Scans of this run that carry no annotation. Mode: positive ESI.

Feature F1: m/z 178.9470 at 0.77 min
101.004:999 116.007:321 121.964:292

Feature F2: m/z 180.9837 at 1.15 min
87.911:360 95.977:315 97.972:351 101.000:999 112.955:441 113.973:522 132.995:297 141.955:270

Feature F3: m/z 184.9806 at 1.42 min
97.968:999 97.996:350 98.963:350 98.985:340 102.933:470 102.995:450 118.971:400 120.955:400 126.890:350 137.922:270 138.953:450 166.987:330

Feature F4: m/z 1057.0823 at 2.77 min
133.980:312 136.070:489 584.717:395 604.763:354 652.116:406 714.710:177 731.919:52 757.742:198 784.921:437 943.924:260 943.982:999 944.996:281 946.060:239

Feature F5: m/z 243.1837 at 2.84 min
52.958:148 86.966:123 95.090:129 102.090:999 103.101:137 116.980:120 123.115:504 124.125:120 128.111:115 139.073:140 144.993:131 145.045:171 156.892:126 160.944:95 166.961:87 167.177:106 178.084:98 192.942:101 198.926:90 202.104:118

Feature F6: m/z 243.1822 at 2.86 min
79.001:81 91.052:93 95.085:173 96.020:99 96.090:77 101.024:67 102.091:999 103.088:85 109.095:56 113.977:93 114.916:48 121.108:69 123.116:384 124.112:72 128.100:88 133.980:62 158.094:44 164.068:48 172.905:81 176.935:106 181.090:65 184.170:72 235.977:58

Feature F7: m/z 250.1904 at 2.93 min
63.975:120 80.031:191 95.084:213 102.090:999 103.098:175 108.078:246 114.854:153 116.107:715 120.048:262 121.110:262 123.118:720 124.123:240 128.108:240 138.965:268 148.977:142 163.070:240 165.975:104 170.914:93 171.100:508 172.102:175 188.019:164 193.036:213 198.177:158 216.914:175 223.994:180 234.949:202

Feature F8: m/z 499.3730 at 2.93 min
102.082:263 116.091:372 116.106:736 117.107:409 165.012:418 167.025:336 171.096:409 180.231:45 184.894:427 233.105:336 244.864:345 283.156:627 302.189:436 316.221:363 331.942:309 336.860:281 353.884:354 408.193:91 433.957:409 436.207:263 499.380:999

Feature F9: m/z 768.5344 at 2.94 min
102.082:418 102.114:672 185.899:672 202.114:763 350.199:436 382.819:563 385.089:999 385.256:672 402.207:599 466.806:599 467.335:418 470.779:436 497.855:509 510.759:490 514.815:654 517.723:817 559.092:436 577.759:418 586.374:581 591.828:436 592.932:963 607.095:763 724.738:436

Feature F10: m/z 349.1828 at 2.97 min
98.094:165 102.088:165 108.920:157 112.112:318 133.009:132 144.062:165 155.867:70 169.940:116 175.034:206 188.957:252 203.199:149 203.935:157 218.023:182 219.964:140 220.959:190 224.946:178 240.885:219 247.857:107 255.129:169 278.035:149 291.767:145 305.779:91 349.181:999

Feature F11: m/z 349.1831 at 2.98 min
86.055:955 93.873:573 112.110:632 113.093:529 130.139:573 149.011:529 174.979:588 182.950:191 199.024:485 200.916:397 203.940:235 210.946:514 212.150:617 218.947:529 219.929:132 220.955:999 232.103:514 239.152:558 258.987:191 306.848:705 307.162:323 347.095:588

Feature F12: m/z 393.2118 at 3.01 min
84.958:309 99.044:196 102.090:268 115.913:285 116.106:238 117.113:274 123.117:464 124.114:202 145.042:285 149.025:202 150.870:238 169.214:238 172.921:303 182.791:244 202.102:500 228.142:208 231.055:250 234.871:232 245.147:220 253.796:190 268.069:202 269.094:357 290.083:202 296.204:280 314.083:404 324.209:196 326.090:196 393.215:999

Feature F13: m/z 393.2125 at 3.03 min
128.050:696 136.068:767 149.025:660 170.986:517 199.802:482 211.843:999 217.110:767 243.002:874 266.962:553 314.174:749 315.089:482 327.025:446 329.918:286 341.882:678 354.019:678 370.972:321 382.196:464 388.274:214 389.012:339

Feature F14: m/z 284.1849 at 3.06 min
86.960:182 99.041:151 101.021:195 102.094:260 116.924:268 123.111:337 141.958:186 143.092:195 144.088:212 145.050:147 147.056:199 149.025:164 162.925:177 170.051:164 170.082:199 180.929:173 184.102:234 184.905:186 190.017:190 202.106:999 203.110:432 219.056:173 223.000:195 227.148:147 228.130:234 246.893:169 252.972:195 271.151:160

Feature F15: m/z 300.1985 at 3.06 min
83.972:188 95.070:319 97.066:369 102.090:355 112.113:275 115.042:290 116.104:622 123.116:348 126.058:311 143.091:290 145.045:500 151.813:362 160.909:239 168.045:80 181.966:268 202.109:999 213.152:297 216.117:217 245.151:340 298.225:253

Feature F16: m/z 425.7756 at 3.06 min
99.045:267 102.093:230 123.118:248 124.114:285 143.089:372 145.053:565 156.100:248 162.085:248 164.016:298 166.154:292 178.033:267 184.129:546 202.105:999 203.105:285 227.143:397 228.109:304 245.147:223 246.152:236 270.175:341 271.158:285 284.179:502 285.185:323 298.194:267 302.198:230 313.198:285 321.684:223 323.099:254 367.243:292

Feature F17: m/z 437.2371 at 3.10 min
146.059:77 147.975:76 150.966:74 162.968:67 166.165:59 174.019:58 174.902:71 194.912:76 204.108:99 206.017:67 229.126:74 239.090:69 248.864:87 251.976:44 253.891:43 278.217:43 285.186:53 361.806:69 364.017:89 386.892:49 397.876:95 398.925:53 410.924:56 419.188:53 422.029:100 434.331:51 435.019:46 437.234:999

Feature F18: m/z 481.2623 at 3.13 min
63.885:153 171.080:132 188.962:128 309.788:66 338.367:73 342.892:121 343.088:173 375.190:153 415.488:66 450.490:132 478.498:153 481.262:999

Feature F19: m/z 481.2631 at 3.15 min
152.892:54 156.090:68 156.190:42 184.902:62 196.983:59 202.108:51 204.014:48 219.083:68 261.994:63 299.281:26 302.876:48 307.742:28 312.706:90 319.685:65 321.153:23 323.390:42 342.251:60 357.199:42 360.936:67 379.164:36 380.432:57 382.138:51 431.221:65 456.934:40 475.056:15 481.261:999

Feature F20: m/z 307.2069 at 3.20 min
95.072:122 99.048:133 102.091:246 115.031:127 116.106:999 116.900:114 120.059:133 120.832:100 123.118:458 142.117:152 145.050:357 152.904:138 159.064:111 160.061:119 161.811:152 176.097:116 185.924:103 188.959:125 200.132:111 200.853:125 202.106:363 209.892:119 216.125:168 228.118:168 233.090:179 242.137:103 246.130:141 305.212:106

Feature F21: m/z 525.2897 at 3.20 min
163.110:82 170.072:118 172.921:115 185.173:105 191.105:87 202.099:105 244.014:120 246.096:113 296.896:61 302.197:54 304.892:105 324.217:36 343.877:102 349.030:72 373.126:108 389.185:110 445.892:74 447.516:74 522.180:36 525.285:999

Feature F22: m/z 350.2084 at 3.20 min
78.893:251 102.088:547 110.097:268 112.112:524 113.113:212 115.037:279 123.113:502 128.108:402 131.916:273 143.090:419 145.046:240 145.070:290 159.064:312 160.069:229 186.040:290 190.951:251 202.043:212 202.107:999 203.943:201 211.976:240 216.082:201 216.123:218 220.968:234 223.948:352 239.085:273 242.140:279 266.173:206 331.225:212

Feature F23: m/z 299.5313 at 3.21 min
100.045:310 102.084:324 108.043:344 109.101:262 110.057:310 116.105:723 117.966:207 123.114:331 128.063:262 135.041:289 138.972:220 142.119:248 143.003:172 143.022:145 143.094:455 145.047:999 146.056:441 159.067:317 166.072:200 174.072:282 184.123:331 202.034:310 202.108:675 203.114:303 216.117:282 228.133:207 234.892:303 240.881:207

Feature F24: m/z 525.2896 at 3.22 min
102.094:299 123.116:273 134.967:435 150.968:376 218.956:333 226.977:230 270.886:299 290.931:324 306.855:307 355.902:290 359.244:384 378.850:273 381.407:487 383.318:154 384.925:341 385.280:213 401.242:179 417.913:205 424.928:478 434.961:145 450.173:205 473.538:418 504.253:230 523.309:282 525.289:999

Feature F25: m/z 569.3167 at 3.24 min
46.928:130 157.951:98 183.999:90 226.785:141 239.934:109 289.098:141 320.073:109 356.401:40 358.078:148 359.052:148 374.980:109 376.046:98 412.325:181 425.951:112 442.293:105 453.184:138 454.537:65 459.763:112 472.828:90 508.705:195 523.272:123 566.434:123 569.316:999

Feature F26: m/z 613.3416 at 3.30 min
219.902:151 261.028:49 289.142:185 314.863:95 387.084:53 393.284:87 433.145:98 512.650:223 544.254:129 548.380:72 604.861:83 609.806:64 613.341:999

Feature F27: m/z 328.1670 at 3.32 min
65.034:72 74.095:44 112.112:44 115.064:49 123.079:52 137.015:42 144.077:42 146.064:50 152.874:57 158.096:52 159.901:49 165.086:51 167.077:46 168.079:42 169.078:42 170.097:157 175.891:50 182.102:104 184.111:484 185.114:90 186.973:42 187.962:46 201.887:45 202.105:47 203.108:45 212.106:999 213.110:85 214.110:48

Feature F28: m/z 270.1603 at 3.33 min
101.021:147 128.061:162 132.081:158 141.069:162 144.084:401 155.073:177 165.076:220 168.085:235 170.095:324 181.089:174 182.095:309 184.109:999 185.121:340 186.123:154 186.156:154 197.950:139 198.124:482 198.988:204 199.137:328 200.135:177 200.941:212 211.131:340 212.106:363 213.110:216 213.155:150 216.940:154 226.153:197 237.161:150

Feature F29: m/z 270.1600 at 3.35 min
51.906:155 62.082:180 106.992:166 134.033:184 143.076:151 144.081:177 152.058:184 154.058:177 154.078:155 155.071:310 168.092:224 169.086:289 170.097:519 171.098:335 174.981:162 179.065:151 181.091:184 182.095:321 183.096:162 184.111:999 184.156:155 185.119:361 198.081:162 198.129:328 199.123:303 210.085:188 212.104:794 213.109:245

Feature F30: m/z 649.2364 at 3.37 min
170.099:363 199.091:261 231.827:178 245.026:267 277.159:223 284.037:242 284.943:216 302.044:197 303.056:255 304.059:248 325.673:350 338.890:204 355.064:216 356.040:382 356.080:999 357.084:414 358.080:782 359.091:687 374.095:191 453.031:261 460.988:242 471.768:197 473.832:178 501.129:439 581.261:216 600.063:229 645.454:248 649.238:656

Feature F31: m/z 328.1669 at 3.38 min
169.088:106 170.095:314 184.111:999 185.114:90 212.106:708 213.108:74

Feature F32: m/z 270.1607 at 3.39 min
70.922:42 96.997:40 141.851:42 144.079:165 154.985:40 155.073:71 160.873:40 168.082:143 169.087:202 169.797:40 170.093:374 171.067:54 171.097:107 172.079:42 182.096:84 184.111:999 185.116:189 186.083:45 197.097:46 200.104:72 212.106:503 213.107:116

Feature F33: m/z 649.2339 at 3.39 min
49.948:125 174.794:83 198.093:123 212.112:107 252.193:121 278.037:123 290.130:97 291.030:90 302.086:116 315.064:121 318.060:88 320.072:88 330.061:107 340.698:99 349.085:76 353.128:109 356.082:999 357.084:166 358.075:410 359.078:102 359.409:76 381.220:123 394.844:109 482.432:95 551.039:85 554.648:92 571.646:130 649.231:166

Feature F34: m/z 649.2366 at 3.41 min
101.097:61 109.988:64 115.042:86 119.056:64 143.041:61 176.919:66 179.006:147 187.004:155 225.103:64 262.045:62 275.134:77 280.199:69 290.046:93 296.056:125 301.212:67 302.062:67 303.063:86 320.067:93 322.059:66 329.074:81 332.083:88 336.052:67 349.662:69 356.080:999 357.087:207 358.077:463 359.077:189 376.096:67

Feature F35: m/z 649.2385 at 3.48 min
84.014:58 165.893:59 176.004:55 187.000:62 198.090:62 198.177:76 214.820:57 227.052:59 280.026:74 301.057:57 317.053:74 320.070:159 320.101:61 322.695:63 324.941:59 329.078:64 330.063:101 355.928:66 356.079:999 356.168:61 357.081:130 357.729:72 358.078:575 359.082:189 384.850:63 427.937:67 485.769:62 532.914:59

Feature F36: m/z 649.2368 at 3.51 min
57.902:49 170.100:49 170.997:57 187.008:46 198.082:53 210.102:62 218.085:47 239.937:59 247.127:56 268.953:48 278.024:62 289.006:54 291.186:56 297.071:47 304.070:63 329.073:73 341.257:65 351.828:48 353.918:59 355.056:55 356.079:999 357.083:159 358.082:307 359.079:115 399.107:48 564.890:53 616.414:47 649.234:149

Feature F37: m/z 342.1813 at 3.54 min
93.965:124 109.130:217 110.094:141 123.114:155 127.126:172 150.941:134 167.079:138 169.084:131 170.092:282 171.054:152 175.060:127 182.087:307 184.110:679 186.116:131 189.041:127 194.099:152 195.087:169 197.069:172 198.844:145 209.160:124 212.022:134 212.103:999 213.108:127 216.978:193 218.960:158 292.148:127 303.018:131 310.150:214

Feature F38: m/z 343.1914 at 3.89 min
102.096:214 112.113:491 117.077:242 126.017:246 129.136:194 140.152:218 147.078:999 154.859:178 154.995:242 158.074:202 161.094:186 171.084:365 173.090:341 178.080:210 181.100:222 188.808:186 192.091:190 196.078:178 197.088:293 218.959:698 225.125:476 233.102:210 234.087:190 239.136:226 245.094:182 277.026:190 277.156:206 325.242:186

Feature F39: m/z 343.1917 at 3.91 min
47.029:291 97.070:351 112.109:892 116.108:303 133.069:327 145.062:410 147.079:999 157.101:297 160.089:351 163.110:404 171.077:731 172.079:303 173.095:559 174.095:309 182.114:315 203.942:494 206.106:321 207.116:309 210.092:363 217.134:476 218.958:422 223.109:327 224.127:380 237.117:387 239.149:345 249.164:345 253.159:303 266.163:297

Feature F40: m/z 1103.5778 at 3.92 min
383.057:44 383.183:999 384.183:250 400.150:58 401.190:298 402.205:165 418.169:43 740.371:75 741.373:69 743.373:100 749.864:58

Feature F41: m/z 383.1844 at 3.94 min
114.084:394 119.082:121 139.053:999 149.096:363 167.069:343 179.086:515 195.079:414 202.105:414 222.962:303 286.178:444 286.721:363 293.971:262 312.136:262 318.033:464 341.159:262 381.186:565

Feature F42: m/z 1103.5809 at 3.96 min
118.956:110 170.791:142 211.122:125 283.152:99 305.149:131 324.719:120 376.930:104 383.179:999 384.186:491 399.064:104 399.155:93 401.193:243 404.189:131 418.153:99 422.969:144 486.173:102 500.483:91 570.995:131 690.098:88 718.344:96 732.114:115 741.373:125 744.335:110 750.881:120 766.997:136 811.950:96 820.229:112 840.336:99

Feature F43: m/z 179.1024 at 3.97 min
49.042:139 93.032:119 95.028:449 101.005:128 104.974:133 106.058:105 107.051:224 111.026:114 113.040:116 117.055:258 118.066:389 120.044:999 120.937:142 121.053:474 122.094:119 123.024:917 124.026:139 132.068:139 133.052:255 134.947:108 135.064:136 145.041:148 148.062:136 150.092:360 160.079:159 165.068:219 166.070:116

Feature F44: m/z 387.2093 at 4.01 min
46.958:156 84.987:179 94.864:182 109.046:179 115.055:190 134.053:319 135.061:160 139.053:999 150.090:334 151.017:160 162.090:182 167.047:167 167.093:228 175.917:167 189.098:167 190.108:327 191.112:163 195.078:448 196.082:171 205.130:163 206.000:186 206.091:209 210.986:198 235.011:160 329.177:175 346.913:179 371.939:179 385.284:171

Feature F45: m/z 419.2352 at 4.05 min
56.890:231 75.090:288 109.044:212 110.053:254 115.056:221 119.069:240 120.044:226 123.076:231 135.059:645 150.099:245 155.044:221 159.943:231 162.094:339 162.899:250 175.093:420 190.109:627 192.116:269 193.138:240 200.788:226 202.110:217 203.113:523 204.919:217 205.133:782 206.134:999 295.009:217 335.166:283 337.177:250 383.345:231

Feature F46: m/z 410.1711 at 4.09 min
56.904:331 94.116:213 112.108:230 128.108:260 136.019:254 142.124:579 148.894:213 164.052:290 165.069:508 170.053:337 170.152:999 171.158:278 180.089:242 192.022:254 192.048:254 196.117:242 212.899:284 230.925:219 236.053:236 265.919:266 282.088:213 294.869:254 295.885:331 323.106:207 331.141:360 334.871:213 359.236:242 377.139:248

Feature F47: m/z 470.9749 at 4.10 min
96.079:766 124.831:301 151.103:227 166.039:193 173.995:261 202.932:210 217.955:999 217.976:517 218.968:233 219.947:488 219.972:454 221.943:187 221.973:261 232.983:193 240.949:221 247.074:221 249.992:420 250.989:204 275.029:295 280.986:216 306.925:216 324.754:193 330.877:324 337.159:216 342.973:227 344.859:238 411.262:187 445.106:193

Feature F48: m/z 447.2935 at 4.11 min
140.968:584 143.084:188 186.084:810 187.060:377 191.096:698 202.096:810 262.864:698 281.917:565 295.119:584 295.201:999 311.836:434 314.178:377 341.220:810 344.006:791 346.050:302 349.104:396 352.934:509 356.837:622 371.221:905 396.852:622 436.190:528 445.228:490

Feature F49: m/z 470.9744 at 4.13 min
93.930:139 96.080:999 97.083:136 108.079:290 109.084:156 147.194:127 161.950:145 174.014:142 174.931:159 188.947:133 202.923:156 204.993:151 211.055:139 216.979:156 217.954:614 219.952:417 220.954:191 226.878:113 231.991:232 237.961:136 248.996:278 251.022:119 264.030:133 299.973:177 319.129:116 343.083:125 374.422:127 439.359:116

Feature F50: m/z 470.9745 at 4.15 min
96.080:797 96.950:139 97.082:251 108.081:358 123.118:153 136.963:130 142.963:130 171.135:127 174.935:208 176.948:127 183.007:121 188.958:387 201.955:141 212.855:133 213.928:147 217.954:999 218.997:150 219.949:609 221.960:159 237.965:156 251.004:130 258.168:127 267.945:127 280.982:127 306.984:159 313.219:133 341.927:136 425.154:133

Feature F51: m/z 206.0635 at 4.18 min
54.929:84 61.974:101 70.065:133 84.051:162 108.000:110 109.010:309 113.986:104 117.058:271 121.008:139 130.060:159 133.087:124 136.064:69 140.041:90 144.041:139 148.019:243 149.029:999 150.035:381 151.037:127 160.026:115 162.032:124 176.014:361 177.023:133 177.150:159 178.032:421 179.041:113 180.033:141 191.033:124 206.064:292

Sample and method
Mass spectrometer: maXis
Preparation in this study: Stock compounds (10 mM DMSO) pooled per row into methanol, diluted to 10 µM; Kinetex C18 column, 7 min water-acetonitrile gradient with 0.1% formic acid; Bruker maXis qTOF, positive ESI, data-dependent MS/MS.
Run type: standard
Extract: methanol
Dose: 10 µM
Data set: NIH Pharmacologically Active Library
Accession: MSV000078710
